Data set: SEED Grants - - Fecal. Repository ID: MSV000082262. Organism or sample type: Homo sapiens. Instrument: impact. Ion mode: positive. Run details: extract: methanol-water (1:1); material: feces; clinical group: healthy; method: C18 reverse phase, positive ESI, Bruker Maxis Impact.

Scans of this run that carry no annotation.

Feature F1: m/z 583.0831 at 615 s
117.0922/60%
175.1353/46%
313.2050/38%
331.2140/38%
351.2323/50%
371.2451/35%
380.2516/71%
389.2550/93%
409.2726/76%
409.7769/42%
438.2949/97%
438.7977/47%
447.2993/100%
467.3159/45%
467.8207/44%
496.3398/57%
505.3392/70%
580.3875/34%

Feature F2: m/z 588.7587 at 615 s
331.2150/30%
380.2513/35%
389.2565/100%
409.2714/49%
438.2938/38%
447.3023/96%
448.3041/40%
467.3144/42%
496.3371/30%
505.3399/84%
563.3866/67%

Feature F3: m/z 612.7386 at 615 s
233.1176/2%
589.4066/3%
589.7371/4%
589.9892/3%
590.0754/92%
590.4105/100%
590.7444/49%
591.0799/25%
591.4103/5%
609.4138/3%
609.5203/2%
609.7557/3%
610.0957/3%
610.4371/2%
610.5231/3%

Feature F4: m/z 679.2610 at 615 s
158.9659/3%
337.1101/45%
338.1152/11%
339.1125/2%
365.1413/100%
366.1464/23%
367.1477/3%
676.4791/4%
676.9933/3%
677.4865/6%

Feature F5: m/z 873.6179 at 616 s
447.3004/1%
505.3439/1%
563.3864/1%
621.4268/1%
679.4677/1%
737.5126/1%
873.6176/100%

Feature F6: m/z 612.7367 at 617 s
226.9519/2%
233.1167/3%
267.1637/2%
317.1741/3%
589.7355/3%
590.0750/90%
590.4109/100%
590.7423/63%
591.0789/21%
591.4189/5%
609.4238/6%
609.5070/3%
609.7534/8%
610.0931/6%
610.3746/2%
610.4268/5%
610.5235/3%

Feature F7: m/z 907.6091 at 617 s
872.6143/3%
873.1136/3%
873.6176/100%
874.1190/95%
874.6211/54%
875.1232/24%
875.6278/6%

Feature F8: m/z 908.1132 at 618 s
873.1107/2%
873.6181/100%
874.1201/90%
874.6210/45%
875.1231/20%
875.6227/7%

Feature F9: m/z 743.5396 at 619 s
226.9540/38%
371.2462/37%
380.2522/56%
389.2551/43%
409.2738/80%
438.2945/92%
447.3013/54%
467.3150/100%
467.8163/41%
496.3400/74%
496.8418/48%
525.3594/42%
525.8619/39%
563.3845/37%
621.4321/42%
679.4760/52%
737.5178/72%
741.5050/49%

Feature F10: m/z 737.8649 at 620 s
117.0921/34%
226.9555/30%
380.2513/46%
389.2565/36%
409.2740/77%
438.2953/88%
438.7969/30%
447.2995/57%
467.3170/100%
467.8155/42%
496.3348/78%
496.8433/35%
505.3409/32%
525.3589/53%
525.8642/37%
554.3804/46%
554.8839/33%
735.5059/31%

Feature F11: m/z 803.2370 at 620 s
99.0811/1%
226.9560/3%
409.2752/1%
496.3342/2%
525.3582/2%
554.3805/1%
612.4172/1%
744.8550/9%
745.1932/14%
745.5285/8%
745.8580/5%
746.1980/2%
799.5480/2%
799.8929/2%
800.2133/2%
800.5658/2%
801.6174/10%
803.2357/100%

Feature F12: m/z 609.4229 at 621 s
90.9778/1%
129.9890/2%
226.9550/1%
267.1598/2%
337.1105/1%
365.1406/1%
447.2966/2%
590.0771/24%
590.4081/22%
590.7457/12%
591.0820/3%
591.4091/1%
606.4604/3%
607.4152/1%
607.4737/2%
607.9203/6%
609.4227/100%

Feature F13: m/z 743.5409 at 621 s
380.2537/64%
389.2570/59%
409.2753/80%
438.2944/89%
438.7962/52%
447.3004/70%
467.3148/100%
467.8169/52%
496.3347/80%
496.8360/51%
505.3456/41%
525.3604/49%
525.8624/54%
554.3804/62%
621.4279/57%
679.4653/62%
737.5093/70%
741.5176/51%

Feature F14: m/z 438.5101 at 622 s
435.2786/2%
436.2764/4%
436.3972/19%
438.5091/100%

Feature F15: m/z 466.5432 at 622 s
129.9865/3%
158.9654/3%
261.1106/2%
463.4236/2%
464.2828/2%
464.4316/25%
464.5458/2%
466.5417/100%

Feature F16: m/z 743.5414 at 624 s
380.2534/56%
389.2572/53%
409.2743/89%
409.7708/49%
438.2947/90%
447.3010/67%
467.3167/91%
467.8158/54%
496.3373/100%
496.8412/43%
505.3432/63%
525.3607/71%
554.3796/80%
563.3851/44%
679.4697/59%
737.5152/66%
741.5058/45%
741.5414/54%

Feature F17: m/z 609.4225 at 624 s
389.2539/1%
447.2972/1%
590.0738/1%
590.4086/1%
607.9204/1%
609.4225/100%

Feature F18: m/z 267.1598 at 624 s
249.1465/15%
265.1456/19%
267.1589/100%

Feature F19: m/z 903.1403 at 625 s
226.9543/1%
389.2546/1%
447.2946/1%
505.3381/1%
563.3839/1%
621.4301/1%
679.4760/1%
795.5562/1%
873.6148/2%
874.1235/2%
874.6257/1%
900.6622/1%
901.6297/6%
903.1406/100%

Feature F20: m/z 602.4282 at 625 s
117.0928/24%
175.1352/29%
315.1610/100%
351.2307/27%
365.1403/33%
371.2424/25%
380.2526/36%
389.2576/53%
409.2727/42%
409.7714/35%
438.2938/55%
447.2979/53%
467.3175/56%
505.3403/36%
563.3868/25%
599.4400/79%
599.7435/46%
600.4429/32%

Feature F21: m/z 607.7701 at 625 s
117.0911/38%
313.1986/38%
380.2537/69%
389.2584/94%
409.2727/58%
438.2925/70%
447.3003/100%
467.3131/69%
467.8211/43%
505.3409/88%
563.3814/76%
604.4480/47%
605.4564/100%

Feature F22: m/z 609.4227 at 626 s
447.2993/1%
505.3388/1%
609.4223/100%

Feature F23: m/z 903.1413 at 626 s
505.3401/1%
563.3803/1%
621.4237/1%
679.4683/1%
737.5115/1%
795.5530/1%
873.6120/1%
874.1202/1%
901.6302/5%
903.1407/100%

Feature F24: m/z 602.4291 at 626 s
117.0919/38%
175.1347/30%
315.1614/100%
371.2475/33%
380.2513/60%
389.2562/79%
409.2733/92%
438.2945/64%
438.7950/33%
447.2994/71%
467.3177/51%
496.3338/39%
505.3397/45%
525.3570/30%
599.4124/82%
599.7404/48%
600.0768/47%
600.4363/32%

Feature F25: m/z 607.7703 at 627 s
117.0934/37%
351.2296/36%
371.2455/33%
389.2543/94%
409.2745/51%
409.7775/41%
438.2950/50%
438.7932/36%
447.2997/95%
467.3175/49%
467.8161/39%
496.3382/35%
505.3417/76%
525.3585/41%
563.3853/100%
604.4564/33%
605.4551/50%

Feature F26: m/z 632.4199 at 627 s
158.9663/7%
226.9539/16%
317.1768/3%
345.2037/2%
608.7529/4%
609.0894/5%
609.4227/100%
609.7563/98%
610.0922/74%
610.4262/27%
610.7623/8%
611.1002/5%
629.4448/6%
630.4724/3%
630.6041/3%

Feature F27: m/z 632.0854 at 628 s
90.9765/2%
158.9660/7%
226.9539/12%
317.1778/3%
608.7501/4%
609.0881/2%
609.4222/93%
609.7560/100%
610.0925/58%
610.4261/24%
610.7623/9%
611.0968/3%
629.1068/2%
629.4543/4%
630.4854/3%

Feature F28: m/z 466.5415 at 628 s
90.9757/2%
129.9886/3%
158.9647/2%
463.4182/2%
464.3047/2%
464.4306/23%
466.5420/100%

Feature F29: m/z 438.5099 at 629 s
435.2746/2%
436.2856/4%
436.4047/14%
438.5102/100%

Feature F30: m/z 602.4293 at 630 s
117.0920/48%
313.2021/50%
315.1610/52%
331.2137/35%
351.2297/40%
380.2515/73%
380.7530/40%
389.2557/96%
409.2743/84%
438.2937/77%
447.2985/100%
467.3165/74%
467.8186/36%
496.3351/55%
505.3427/55%
599.4055/58%
599.7419/43%
600.0770/49%

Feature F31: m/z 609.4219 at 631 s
447.2996/1%
609.4215/100%

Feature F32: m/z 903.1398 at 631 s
447.2985/1%
505.3386/1%
563.3821/1%
621.4261/1%
679.4665/1%
737.5115/1%
901.6315/2%
903.1399/100%

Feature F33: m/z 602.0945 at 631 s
117.0916/44%
175.1355/45%
313.2017/38%
351.2297/49%
371.2463/51%
380.2507/81%
389.2558/100%
409.2728/92%
409.7749/52%
438.2931/97%
438.7957/49%
447.3000/95%
467.3161/87%
467.8164/43%
496.3354/47%
505.3415/55%
599.4055/66%
599.7410/54%

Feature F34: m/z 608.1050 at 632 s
175.1350/38%
313.2034/43%
380.2498/32%
389.2550/97%
409.2719/59%
438.2942/57%
438.7945/31%
447.2991/100%
467.3166/43%
467.8150/34%
496.3347/36%
505.3389/74%
525.3586/30%
563.3813/92%
605.4549/35%

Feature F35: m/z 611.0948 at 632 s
609.4211/100%

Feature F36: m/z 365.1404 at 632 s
90.9770/16%
105.0333/4%
129.9876/1%
158.9647/11%
161.0199/2%
163.0780/2%
226.9543/7%
243.1035/5%
363.1879/2%
363.2247/2%
365.1400/100%

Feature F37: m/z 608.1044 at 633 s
117.0928/29%
175.1353/31%
331.2145/31%
380.2498/39%
389.2557/58%
409.2753/35%
438.2949/45%
447.2987/100%
448.2977/32%
467.3158/48%
467.8159/26%
496.3337/27%
505.3407/71%
563.3828/64%
564.3897/30%
604.4220/25%
605.4340/29%

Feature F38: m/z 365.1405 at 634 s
90.9777/19%
105.0313/1%
158.9653/12%
161.0198/2%
163.0824/2%
226.9533/4%
243.0998/8%
249.1499/2%
349.2017/2%
363.2209/4%
365.1399/100%

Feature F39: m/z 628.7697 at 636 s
158.9666/1%
226.9527/1%
315.1591/1%
317.1753/19%
318.1795/3%
409.2723/1%
447.2977/1%
563.3848/1%
609.4218/14%
609.7557/12%
610.0898/7%
610.4221/2%
610.7546/1%
621.4158/1%
625.4458/1%
625.5076/4%
626.5068/3%
628.7687/100%

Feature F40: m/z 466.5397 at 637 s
90.9768/3%
129.9902/3%
158.9656/3%
242.2888/2%
265.9644/2%
463.4061/3%
464.4318/34%
464.5286/3%
466.5419/100%

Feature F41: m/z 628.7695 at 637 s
317.1755/5%
563.3821/1%
609.4216/4%
609.7567/4%
610.0919/2%
610.4258/1%
625.5084/3%
626.5104/1%
628.7691/100%

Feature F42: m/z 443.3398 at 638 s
179.0703/6%
259.0389/2%
277.0456/2%
289.1249/2%
315.1023/5%
333.1108/4%
337.1116/2%
343.1655/3%
389.1701/6%
390.1746/3%
440.5173/4%
441.3275/3%
441.5274/2%
443.3402/100%

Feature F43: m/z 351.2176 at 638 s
333.2065/10%
349.2032/22%
351.2178/100%

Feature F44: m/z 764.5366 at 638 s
158.9661/1%
226.9543/2%
380.2484/1%
409.2755/1%
438.2969/1%
438.7915/1%
447.2970/1%
467.3192/1%
727.5106/1%
744.8557/19%
745.1886/23%
745.5233/11%
745.8583/8%
746.1904/3%
761.1883/1%
761.5358/1%
762.5074/1%
764.5376/100%

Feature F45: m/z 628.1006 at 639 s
317.1761/40%
318.1792/8%
380.2502/3%
389.2555/6%
409.2712/3%
438.2943/4%
447.2987/7%
467.3149/5%
496.3397/4%
505.3414/6%
525.3618/3%
563.3814/7%
609.4208/9%
609.7589/8%
621.4261/7%
625.5100/15%
626.5115/8%
628.0970/100%

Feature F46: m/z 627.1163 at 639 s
317.1762/100%
318.1795/17%
380.2513/18%
389.2561/20%
409.2750/18%
438.2943/16%
447.2961/25%
467.3108/15%
505.3403/26%
563.3801/18%
609.4217/13%
609.7551/17%
621.4257/17%
624.0381/13%
624.0889/14%
624.4280/12%
625.4531/14%
625.5095/58%

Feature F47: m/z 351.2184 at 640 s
80.9492/4%
90.9764/5%
333.2073/8%
349.2010/20%
351.2188/100%

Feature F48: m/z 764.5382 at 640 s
117.0914/1%
226.9510/2%
380.2517/1%
409.2718/1%
438.2928/1%
467.3165/2%
496.3371/1%
525.3493/1%
554.3745/1%
679.4695/1%
699.5026/2%
744.8570/12%
745.1907/16%
745.5275/8%
745.8641/4%
746.2066/1%
761.5715/1%
764.5386/100%

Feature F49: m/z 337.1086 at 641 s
267.1615/4%
335.1479/2%
335.1851/20%
335.2222/4%
337.1086/100%

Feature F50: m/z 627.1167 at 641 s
317.1758/93%
331.2112/23%
380.2505/27%
389.2569/35%
409.2695/42%
409.7745/21%
438.2928/36%
447.2993/58%
467.3154/30%
496.3345/23%
505.3410/41%
525.3560/22%
563.3822/49%
621.4261/48%
624.0412/27%
624.0943/28%
624.4330/30%
625.5089/100%

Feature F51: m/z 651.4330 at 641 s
337.1089/57%
338.1115/11%
628.0960/5%
628.4300/4%
628.7692/98%
629.1039/100%
629.4375/65%
629.7719/27%
630.1062/11%

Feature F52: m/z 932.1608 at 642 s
157.1258/1%
447.2964/1%
505.3426/1%
563.3828/1%
621.4295/1%
679.4687/1%
737.5176/1%
795.5563/1%
903.1353/1%
930.6501/4%
932.1606/100%

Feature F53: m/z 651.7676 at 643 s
337.1088/56%
338.1123/10%
608.4271/5%
609.4312/2%
628.0966/4%
628.4332/4%
628.7694/95%
629.1034/100%
629.4384/65%
629.7730/32%
630.1091/9%
630.4409/2%

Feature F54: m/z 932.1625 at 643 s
505.3374/1%
563.3815/1%
679.4673/1%
737.5110/1%
930.6474/2%
932.1606/100%

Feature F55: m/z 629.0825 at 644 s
628.0764/2%
628.4103/2%
628.7474/92%
629.0822/100%
629.4162/67%

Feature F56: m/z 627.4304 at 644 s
117.0883/37%
317.1659/63%
331.2025/44%
351.2157/38%
371.2337/37%
380.2375/45%
389.2433/63%
409.2590/82%
438.2780/48%
438.7809/36%
447.2831/100%
467.2985/60%
496.3214/45%
505.3243/87%
525.3392/33%
563.3641/80%
621.4044/79%
625.4884/75%

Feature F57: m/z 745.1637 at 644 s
226.9461/2%
265.9566/2%
371.2343/1%
389.2429/1%
419.2392/2%
438.2790/1%
467.2997/2%
525.3405/1%
554.3601/1%
628.7489/2%
629.0836/2%
629.4125/1%
699.4863/2%
741.5110/2%
742.5030/1%
743.4587/2%
743.5278/4%
745.1658/100%

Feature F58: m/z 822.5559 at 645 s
226.9472/1%
380.2380/1%
409.2568/1%
438.2833/1%
467.3043/1%
496.3207/1%
496.8204/1%
525.3416/1%
525.8416/1%
554.3616/1%
583.3820/1%
764.1834/2%
764.5110/3%
764.8494/3%
765.1813/1%
803.2100/1%
821.0463/1%
822.5547/100%

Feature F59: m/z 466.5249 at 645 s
90.9751/3%
129.9827/4%
158.9604/3%
226.9447/2%
242.2803/3%
261.1073/1%
270.3122/1%
463.3893/2%
464.2442/2%
464.4147/30%
464.5004/2%
466.5249/100%

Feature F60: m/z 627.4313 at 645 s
117.0873/37%
175.1290/32%
313.1919/32%
331.2018/36%
380.2397/33%
389.2435/95%
409.2571/61%
438.2793/55%
438.7824/45%
447.2820/93%
467.3001/52%
496.3183/61%
505.3248/83%
563.3653/82%
621.4049/100%
622.4127/32%
625.4863/57%
627.4357/40%

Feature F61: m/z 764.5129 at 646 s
226.9460/2%
380.2360/1%
438.2811/1%
447.2799/1%
467.3041/2%
496.3222/1%
496.8205/1%
525.3397/1%
525.8453/1%
554.3634/1%
629.4219/1%
679.4475/1%
699.4805/1%
744.8284/2%
745.1616/2%
745.4971/1%
762.9766/1%
764.5118/100%

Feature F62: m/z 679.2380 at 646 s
337.0970/43%
338.1004/10%
365.1281/100%
366.1313/24%
367.1347/3%
628.7485/2%
629.0836/3%
676.4973/2%
677.4607/5%

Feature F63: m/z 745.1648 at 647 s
226.9455/4%
265.9534/3%
419.2422/3%
438.2815/1%
628.7473/3%
629.0798/2%
629.4225/3%
699.4744/3%
701.4891/1%
703.5151/1%
721.4672/1%
741.4993/3%
742.0032/2%
742.4823/3%
743.0038/1%
743.4780/4%
743.5253/4%
745.1658/100%

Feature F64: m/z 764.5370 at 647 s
226.9529/1%
380.2521/1%
409.2711/1%
438.2948/1%
438.7976/1%
447.3001/1%
467.3135/1%
467.8163/1%
496.3341/1%
525.3563/1%
554.3808/1%
554.8761/1%
629.1057/1%
744.8567/2%
745.1870/2%
745.5178/1%
745.8555/1%
764.5370/100%

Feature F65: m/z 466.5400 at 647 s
90.9764/1%
129.9882/6%
158.9657/2%
226.9557/2%
242.2865/3%
463.4189/2%
464.3018/1%
464.4307/32%
464.5167/2%
466.5403/100%

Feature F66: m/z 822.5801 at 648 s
226.9550/2%
409.2695/1%
438.2969/1%
438.7973/1%
467.3129/1%
496.3284/1%
505.3376/1%
525.3593/2%
525.8588/1%
554.3821/1%
612.4215/1%
764.1976/3%
764.5388/3%
764.8677/3%
765.2020/1%
765.5354/1%
821.0670/1%
822.5800/100%

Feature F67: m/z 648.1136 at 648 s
337.1078/51%
338.1122/8%
628.7684/100%
629.1028/87%
629.4365/53%
629.7713/19%
630.1028/4%
645.4951/2%
648.1158/51%

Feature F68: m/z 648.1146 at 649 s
337.1078/72%
338.1100/12%
628.7680/100%
629.1029/94%
629.4368/51%
629.7719/20%
630.1049/5%
648.1154/85%

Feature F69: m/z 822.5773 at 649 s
226.9543/1%
409.2696/1%
438.2929/2%
447.2954/1%
467.3176/1%
496.3356/2%
525.3524/1%
554.3780/1%
554.8811/1%
583.3983/1%
737.5115/1%
764.2050/4%
764.5398/4%
764.8745/4%
765.2086/2%
819.2162/1%
819.5577/1%
822.5804/100%

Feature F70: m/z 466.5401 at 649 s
129.9865/2%
135.0048/1%
158.9622/1%
214.2591/1%
242.2843/1%
261.1067/2%
265.9608/1%
463.4154/4%
464.3090/2%
464.4300/28%
464.5217/2%
466.5398/100%

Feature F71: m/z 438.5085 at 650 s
214.2574/2%
435.2776/5%
436.2422/2%
436.2792/5%
436.3982/24%
436.4517/3%
438.5076/100%

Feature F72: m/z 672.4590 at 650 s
226.9536/20%
265.9654/12%
385.2371/18%
628.7693/62%
629.1024/60%
629.4380/36%
629.7680/17%
630.1043/8%
647.4443/24%
647.7762/18%
648.1146/76%
648.4500/92%
648.7874/44%
649.1186/17%
669.4620/11%
669.5109/13%
670.5095/9%
672.4583/100%

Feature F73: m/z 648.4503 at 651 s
337.1082/37%
338.1119/4%
438.2912/1%
447.2999/1%
621.4227/1%
628.7689/30%
628.8391/1%
629.1036/29%
629.4366/15%
629.7720/5%
630.1056/2%
645.4782/1%
646.4873/1%
648.4508/100%

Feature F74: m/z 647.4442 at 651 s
337.1087/98%
338.1119/12%
409.2742/4%
438.2946/4%
447.2978/5%
467.3138/4%
505.3387/4%
563.3759/3%
628.7681/95%
629.1042/84%
629.4354/45%
629.7730/14%
630.1080/4%
644.1141/4%
644.4514/3%
644.6103/5%
645.5110/7%
647.4433/100%
